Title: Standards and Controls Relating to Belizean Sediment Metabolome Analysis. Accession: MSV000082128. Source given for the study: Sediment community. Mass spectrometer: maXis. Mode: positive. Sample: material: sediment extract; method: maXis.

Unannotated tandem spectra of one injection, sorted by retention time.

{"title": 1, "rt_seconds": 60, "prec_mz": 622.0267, "productMz": [127.989,168.000,187.941,188.998,204.971,225.933,229.919,243.941,250.970,285.957,291.940,311.945,329.964,333.948,370.830,398.967,413.962,415.971,421.422,427.710,442.755,455.989,477.975,539.991,558.013,562.547,591.709,622.027], "intensity": [5,5,2,3,7,4,12,4,4,5,5,3,3,3,4,3,5,4,4,4,4,6,5,6,4,4,3,100]}

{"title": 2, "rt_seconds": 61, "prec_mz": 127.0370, "productMz": [84.941,84.957,109.026,127.038], "intensity": [4,7,33,100]}

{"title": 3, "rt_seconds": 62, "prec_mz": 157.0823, "productMz": [79.020,80.020,97.063,100.109,106.991,113.960,114.969,115.969,116.974,123.077,125.000,128.949,134.985,135.962,143.022,146.027,157.082], "intensity": [20,5,7,7,8,5,6,11,18,6,7,6,7,6,7,7,100]}

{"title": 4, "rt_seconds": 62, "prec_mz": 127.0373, "productMz": [82.062,84.959,102.968,108.045,109.025,127.036], "intensity": [6,18,11,6,26,100]}

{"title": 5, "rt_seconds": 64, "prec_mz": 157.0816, "productMz": [74.930,79.017,106.988,115.958,116.973,122.068,128.939,130.078,133.977,139.110,141.088,157.082], "intensity": [4,11,12,3,9,3,6,8,6,4,5,100]}

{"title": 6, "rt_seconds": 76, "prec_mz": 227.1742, "productMz": [100.110,127.084,128.077,139.091,151.068,161.973,163.068,163.937,175.035,199.173,200.180,202.972,209.163,210.164,227.175], "intensity": [26,2,2,2,1,1,1,1,2,1,1,2,11,2,100]}

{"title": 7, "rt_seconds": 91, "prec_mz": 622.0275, "productMz": [163.951,164.947,208.920,227.920,245.933,269.935,273.892,274.931,285.947,331.950,351.964,369.877,393.965,413.962,431.913,443.784,460.958,463.987,475.787,475.993,494.813,532.722,536.820,539.639,540.003,558.049,559.026,622.028], "intensity": [9,4,6,6,5,7,6,6,6,7,7,4,9,6,6,6,10,6,4,7,4,5,5,4,13,8,5,100]}

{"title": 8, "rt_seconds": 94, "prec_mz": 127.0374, "productMz": [84.958,102.969,109.029,127.037], "intensity": [17,8,35,100]}

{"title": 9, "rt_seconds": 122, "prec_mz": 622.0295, "productMz": [186.959,227.922,228.911,229.920,248.919,267.953,287.946,289.938,309.911,351.003,351.959,370.952,371.841,379.408,381.365,383.773,422.902,436.756,454.778,456.785,456.995,459.738,493.694,540.008,546.216,560.013,601.113,622.027], "intensity": [4,4,3,5,10,4,3,4,4,5,6,3,3,4,3,3,3,4,3,3,3,5,3,9,3,4,3,100]}

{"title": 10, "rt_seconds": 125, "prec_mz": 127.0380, "productMz": [81.070,84.958,86.057,96.972,100.024,109.027,110.030,127.038], "intensity": [4,21,6,6,6,43,7,100]}

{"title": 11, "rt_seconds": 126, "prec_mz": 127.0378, "productMz": [84.959,109.026,109.066,110.029,120.979,127.036], "intensity": [64,41,13,8,6,100]}

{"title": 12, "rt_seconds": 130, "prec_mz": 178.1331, "productMz": [84.957,122.020,128.035,131.999,150.097,150.977,178.135], "intensity": [8,9,7,11,6,9,100]}

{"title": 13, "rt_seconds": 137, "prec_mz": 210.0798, "productMz": [83.084,98.981,115.958,150.072,164.993,166.986,167.034,182.976,186.975,194.841,195.035,210.079], "intensity": [6,4,8,7,8,6,6,6,5,4,6,100]}

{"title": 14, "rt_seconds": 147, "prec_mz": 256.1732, "productMz": [89.060,133.085,134.090,151.073,177.112,195.120,195.140,196.106,196.970,211.993,223.013,227.103,237.962,238.118,239.149,245.111], "intensity": [20,25,11,10,8,9,14,10,7,5,5,9,6,6,100,12]}

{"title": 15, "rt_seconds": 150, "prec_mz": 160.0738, "productMz": [90.948,130.975,131.965,132.084,135.997,141.957,145.052,160.074], "intensity": [4,3,5,3,6,8,15,100]}

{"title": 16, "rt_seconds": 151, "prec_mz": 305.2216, "productMz": [112.062,144.079,160.982,206.146,221.166,222.172,227.173,228.180,244.040,263.185,267.081,268.057,285.144,285.206,287.077,305.222], "intensity": [6,10,8,5,12,10,6,14,8,8,5,7,10,7,8,100]}

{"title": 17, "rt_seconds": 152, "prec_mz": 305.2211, "productMz": [80.944,110.096,151.076,162.127,209.153,221.034,221.163,222.167,247.031,247.136,247.189,249.149,262.986,283.907,286.104,305.221], "intensity": [8,22,8,8,16,8,10,7,9,12,8,15,8,11,12,100]}

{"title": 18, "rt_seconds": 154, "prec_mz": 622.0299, "productMz": [185.982,186.965,195.086,221.947,227.919,234.916,247.932,269.936,274.915,276.946,284.967,305.858,308.938,331.023,353.938,356.926,378.402,380.371,393.932,416.755,443.907,455.978,502.698,520.790,546.066,582.842,618.884,622.030], "intensity": [4,5,6,5,5,5,6,5,5,5,7,5,5,6,5,6,4,6,5,5,5,8,5,5,5,5,6,100]}

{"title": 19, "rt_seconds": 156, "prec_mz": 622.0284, "productMz": [115.032,152.058,152.976,227.931,229.924,245.908,245.936,285.948,286.934,289.945,290.928,291.894,292.945,322.734,353.837,378.410,382.846,455.982,456.810,469.775,475.996,480.873,493.989,514.861,539.997,550.024,567.025,622.027], "intensity": [4,4,6,4,5,5,9,10,5,5,4,5,5,5,4,4,5,7,4,5,6,4,6,5,13,4,5,100]}

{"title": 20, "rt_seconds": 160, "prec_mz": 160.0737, "productMz": [102.946,111.939,114.091,132.102,135.947,140.009,140.981,145.027,145.058,146.085,146.937,152.065,160.075], "intensity": [6,4,4,5,3,5,4,7,4,4,7,5,100]}

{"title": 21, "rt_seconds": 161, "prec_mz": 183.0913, "productMz": [99.020,112.952,115.985,124.085,137.095,141.956,151.068,159.970,165.068,168.069,169.079,177.981,183.089], "intensity": [14,7,20,9,6,44,10,20,12,12,8,10,100]}

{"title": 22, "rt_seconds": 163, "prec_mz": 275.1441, "productMz": [84.958,109.047,151.040,151.072,163.072,164.072,165.088,177.091,181.082,195.099,207.095,207.175,213.107,225.106,226.112,228.127,229.997,239.126,241.012,241.138,243.119,244.121,252.936,257.134,258.141,275.143], "intensity": [4,5,6,12,100,22,5,17,32,39,8,10,22,53,10,5,3,15,4,6,36,5,4,45,12,37]}

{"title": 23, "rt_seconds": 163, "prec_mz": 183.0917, "productMz": [109.098,113.960,123.110,125.964,126.084,132.042,136.955,141.857,141.953,142.167,143.966,159.968,160.968,165.109,168.067,177.978,183.089], "intensity": [8,9,11,5,6,11,10,6,11,5,3,38,5,10,8,6,100]}

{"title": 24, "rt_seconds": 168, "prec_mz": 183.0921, "productMz": [97.954,100.941,111.037,112.954,115.054,136.025,141.068,141.959,151.073,151.960,155.106,159.966,164.079,165.157,177.982,183.091], "intensity": [3,5,5,5,4,4,7,16,11,9,5,14,5,3,11,100]}

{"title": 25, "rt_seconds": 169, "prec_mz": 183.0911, "productMz": [99.042,113.966,123.076,131.973,132.940,141.958,159.968,160.006,165.129,167.062,167.107,172.046,177.979,183.090], "intensity": [7,11,8,14,7,15,4,4,5,4,5,7,4,100]}

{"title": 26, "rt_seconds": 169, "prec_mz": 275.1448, "productMz": [99.985,151.033,154.123,163.072,165.066,165.089,177.090,181.077,184.100,192.072,195.096,201.009,207.098,208.104,213.109,225.108,226.113,231.083,243.122,245.135,256.967,257.112,257.137,273.125], "intensity": [5,6,10,100,8,10,7,16,7,11,23,6,4,7,15,25,8,9,38,19,11,12,28,5]}

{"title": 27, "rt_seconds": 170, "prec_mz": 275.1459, "productMz": [125.034,151.069,163.050,163.073,164.075,165.073,165.085,171.149,172.146,181.083,188.144,195.103,198.928,204.010,207.097,209.076,213.108,214.163,225.110,227.108,239.122,243.120,249.104,257.136,258.112,258.142,258.965,275.146], "intensity": [14,9,8,100,12,7,9,9,10,35,8,23,10,12,10,8,12,10,58,8,40,25,9,52,12,16,7,68]}

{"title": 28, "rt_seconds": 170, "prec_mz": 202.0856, "productMz": [143.078,159.148,160.073,161.002,174.974,183.961,187.959,202.088], "intensity": [17,5,15,7,8,8,8,100]}

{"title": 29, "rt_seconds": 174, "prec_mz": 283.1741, "productMz": [89.057,133.086,151.066,163.096,166.124,177.104,195.124,219.132,223.080,223.155,239.148,254.137,260.059,260.099,263.181,283.175], "intensity": [54,37,9,9,10,36,14,8,8,11,8,8,5,10,9,100]}

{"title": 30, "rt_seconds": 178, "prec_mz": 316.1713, "productMz": [151.073,152.063,163.072,164.064,165.085,177.095,181.083,195.099,199.063,207.096,222.105,225.104,227.125,235.107,239.122,254.141,266.135,267.129,281.137,284.145,285.143,297.201,298.163,298.193,299.160,300.916,302.156,303.159], "intensity": [20,4,69,6,18,6,16,15,4,17,8,9,7,4,9,9,60,12,5,100,13,5,30,8,5,4,8,9]}

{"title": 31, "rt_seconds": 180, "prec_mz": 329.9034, "productMz": [103.069,149.052,150.064,151.074,165.091,169.085,170.058,174.990,175.949,183.116,195.093,201.002,227.121,245.155,247.978,253.102,268.158,269.153,290.902,293.202,298.178,299.161,305.019,311.165,327.241,327.907,328.210,329.906], "intensity": [13,7,7,10,25,7,7,7,7,7,26,9,12,9,12,7,10,9,6,8,7,9,7,7,7,40,9,100]}

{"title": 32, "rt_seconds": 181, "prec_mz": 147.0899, "productMz": [88.930,118.942,132.066,147.090], "intensity": [4,4,15,100]}

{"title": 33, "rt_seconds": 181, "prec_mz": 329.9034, "productMz": [89.056,133.084,151.072,155.946,159.107,163.070,165.088,175.956,192.104,195.099,196.100,227.128,239.123,247.980,248.986,249.980,250.991,266.105,270.060,279.192,283.174,289.891,298.165,304.992,314.884,327.910,328.215,329.906], "intensity": [8,7,8,11,8,18,24,6,13,18,11,13,9,12,9,17,22,9,7,13,9,9,16,8,8,27,12,100]}

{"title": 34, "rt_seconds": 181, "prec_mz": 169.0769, "productMz": [89.060,109.061,125.984,126.981,149.974,150.037,165.016,169.074], "intensity": [16,5,7,5,8,4,8,100]}

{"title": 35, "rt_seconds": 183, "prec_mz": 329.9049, "productMz": [99.042,151.072,156.940,163.071,165.085,195.095,223.104,224.937,227.127,228.127,235.102,238.107,239.132,247.976,248.987,249.976,266.136,267.129,270.130,275.082,297.205,298.164,299.154,300.937,311.141,327.908,328.209,329.902], "intensity": [11,23,5,20,28,32,7,5,14,5,5,5,5,19,9,15,6,10,5,6,5,12,7,5,6,34,8,100]}

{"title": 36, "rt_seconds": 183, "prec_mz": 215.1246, "productMz": [102.054,145.083,149.943,154.090,162.053,172.954,173.094,181.085,193.125,196.073,197.152,199.069,215.122], "intensity": [6,3,5,7,6,4,7,6,7,5,4,3,100]}

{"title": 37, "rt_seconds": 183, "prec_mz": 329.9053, "productMz": [149.064,151.071,157.940,158.007,163.070,165.089,166.079,195.096,196.953,198.973,220.972,223.101,227.127,233.954,235.968,239.128,247.984,248.987,249.973,250.977,261.040,266.138,270.160,284.146,298.165,317.170,327.910,329.905], "intensity": [6,28,15,6,28,7,5,18,5,6,14,6,17,6,5,6,18,24,18,15,6,5,10,9,11,5,37,100]}

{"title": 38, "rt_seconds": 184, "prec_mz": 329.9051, "productMz": [151.074,152.075,155.939,157.938,163.070,165.088,169.061,169.086,170.075,171.930,183.065,195.099,195.123,222.106,223.107,227.124,247.973,249.979,253.100,256.067,266.126,267.140,269.713,272.159,284.151,316.180,327.907,329.902], "intensity": [6,7,7,7,13,25,6,7,10,5,5,34,6,6,4,29,20,30,5,5,7,13,6,6,4,6,42,100]}

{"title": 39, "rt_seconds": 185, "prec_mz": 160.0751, "productMz": [100.112,102.950,119.960,132.119,135.944,135.972,137.007,141.947,142.058,143.073,160.072], "intensity": [9,9,9,9,10,6,11,4,6,25,100]}

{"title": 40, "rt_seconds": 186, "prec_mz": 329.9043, "productMz": [119.042,151.070,163.074,165.088,166.083,167.102,169.062,173.959,176.972,195.098,195.963,222.107,223.106,227.125,247.980,248.985,249.976,250.980,251.995,266.125,267.135,270.133,298.152,299.161,316.174,327.904,328.190,329.907], "intensity": [3,11,8,26,4,3,6,7,3,53,3,4,5,12,23,8,31,7,4,5,8,5,7,4,5,39,3,100]}

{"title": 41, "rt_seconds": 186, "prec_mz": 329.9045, "productMz": [74.914,151.069,157.940,157.963,163.072,165.086,195.094,196.099,197.030,222.111,223.105,223.977,224.986,227.124,234.971,238.111,239.116,247.979,248.990,249.979,250.987,266.133,295.113,298.157,299.156,327.907,327.940,329.905], "intensity": [2,8,4,2,8,5,10,4,2,5,3,3,2,9,2,2,3,18,7,16,4,4,2,6,7,47,4,100]}

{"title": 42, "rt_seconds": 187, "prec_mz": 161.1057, "productMz": [90.944,105.074,116.055,120.079,143.074,161.106], "intensity": [5,3,4,4,12,100]}

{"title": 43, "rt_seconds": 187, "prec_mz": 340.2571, "productMz": [89.055,103.072,113.107,114.092,155.943,158.036,163.124,178.119,181.083,184.967,195.125,200.082,204.026,209.165,210.160,253.167,274.059,279.115,316.010,320.213,322.243,323.246,325.140,338.115,338.248,340.257], "intensity": [7,7,5,10,7,12,15,6,7,8,7,7,7,14,5,5,5,7,8,8,21,16,7,7,5,100]}

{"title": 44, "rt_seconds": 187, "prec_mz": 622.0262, "productMz": [151.064,176.059,183.986,212.908,228.030,247.969,249.109,250.139,254.900,267.936,287.937,291.166,292.940,309.947,311.946,351.971,354.984,366.732,370.704,391.960,458.911,471.776,475.994,507.083,540.007,558.012,601.547,622.029], "intensity": [4,6,4,7,4,6,4,5,4,6,13,5,6,5,6,5,4,4,4,4,5,8,5,4,10,7,4,100]}

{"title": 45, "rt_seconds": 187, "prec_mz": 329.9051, "productMz": [99.044,151.072,155.935,157.944,163.071,165.087,170.068,171.962,173.956,195.099,222.984,223.104,227.124,236.121,247.981,248.983,249.979,250.985,267.127,270.129,280.979,285.134,287.882,298.158,299.158,300.153,327.907,329.904], "intensity": [1,8,2,2,6,3,2,2,3,3,1,2,6,2,14,5,20,5,4,3,1,3,2,5,5,1,40,100]}

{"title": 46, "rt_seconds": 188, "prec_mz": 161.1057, "productMz": [93.071,120.078,121.096,123.037,124.043,131.058,143.070,144.062,145.073,146.081,159.112,161.106], "intensity": [2,4,2,3,4,6,2,3,2,4,3,100]}

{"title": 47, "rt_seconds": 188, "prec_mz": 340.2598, "productMz": [109.059,114.092,133.082,147.049,163.061,197.962,208.088,208.184,208.860,209.142,209.168,211.166,227.174,228.184,235.002,237.000,261.143,264.978,271.041,281.053,282.067,322.250,323.168,323.248,340.257], "intensity": [7,7,11,13,6,6,6,7,10,6,14,7,5,8,7,9,10,10,8,8,11,32,8,16,100]}

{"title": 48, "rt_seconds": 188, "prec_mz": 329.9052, "productMz": [149.055,151.069,157.943,163.073,170.060,173.950,175.952,195.098,208.971,222.970,224.986,227.121,234.963,247.980,248.986,249.978,250.797,250.985,266.135,267.132,270.129,285.140,287.885,298.161,299.156,327.907,328.201,329.904], "intensity": [1,4,6,5,1,3,2,7,2,2,1,2,2,19,3,16,1,4,1,5,3,1,2,2,3,49,2,100]}

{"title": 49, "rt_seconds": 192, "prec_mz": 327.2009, "productMz": [89.060,117.091,123.070,133.084,134.886,151.075,154.056,159.007,163.070,165.088,172.970,175.945,177.114,206.137,209.124,219.962,224.135,225.992,227.124,232.972,245.127,247.990,255.010,270.844,282.002,288.040,311.159,325.169], "intensity": [45,38,39,100,38,59,48,23,43,23,41,26,26,52,28,41,48,30,36,29,17,25,22,30,22,32,29,35]}

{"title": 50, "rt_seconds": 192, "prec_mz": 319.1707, "productMz": [131.070,147.117,152.078,172.016,184.054,195.127,197.131,199.104,212.016,225.024,227.185,228.107,229.127,230.033,242.896,267.134,283.151,284.213,286.155,292.055,293.182,317.161,319.174], "intensity": [5,9,8,6,7,6,7,6,4,6,11,6,6,7,9,6,7,5,8,6,12,10,100]}

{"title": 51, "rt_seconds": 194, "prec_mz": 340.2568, "productMz": [103.073,111.042,124.033,133.062,147.110,149.128,162.973,164.970,195.038,209.982,213.046,226.185,227.166,283.150,284.045,300.113,300.920,307.174,309.151,316.885,320.220,322.250,323.234,334.838,338.214,338.248,340.261], "intensity": [7,7,8,7,6,11,7,4,7,4,4,7,7,5,9,6,7,9,4,6,5,45,5,5,7,6,100]}
